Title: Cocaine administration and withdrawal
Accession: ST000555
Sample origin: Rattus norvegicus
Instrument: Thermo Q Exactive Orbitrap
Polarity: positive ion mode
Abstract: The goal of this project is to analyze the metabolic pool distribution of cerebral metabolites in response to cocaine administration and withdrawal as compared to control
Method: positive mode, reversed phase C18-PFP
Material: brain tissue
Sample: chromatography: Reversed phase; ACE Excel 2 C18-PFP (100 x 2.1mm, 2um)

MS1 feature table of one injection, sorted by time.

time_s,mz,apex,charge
334,282.2,2.7e4,-
334,296.2,7.4e4,-
334,427.4,7.1e4,-
334,335.3,7.1e4,-
334,301.2,5.9e4,-
334,257.0,5.5e4,-
334,696.6,4.4e4,-
334,428.4,3.5e4,-
334,584.4,3.2e4,-
334,364.3,3.1e4,-
334,279.2,3.0e4,-
334,478.5,2.8e4,-
334,500.6,2.6e4,-
334,274.3,2.6e4,-
335,191.2,6.1e4,-
335,288.7,4.9e4,-
335,614.4,3.9e4,-
335,619.5,3.7e4,-
335,129.2,3.0e4,-
335,271.2,2.7e4,-
335,274.9,2.7e4,-
335,233.3,2.7e4,-
335,472.2,2.7e4,-
335,223.2,2.6e4,-
335,585.4,2.6e4,-
335,730.0,2.8e4,-
336,641.1,9.6e4,-
336,256.3,3.9e4,-
336,461.5,3.5e4,-
336,86.6,6.6e4,-
336,456.3,5.1e4,-
336,398.2,3.0e4,-
337,537.9,3.9e4,-
337,342.3,6.0e4,-
337,346.1,5.8e4,-
337,351.3,4.6e4,-
337,566.3,7.8e4,-
337,345.0,7.7e4,-
337,563.3,7.1e4,1
337,648.6,6.9e4,-
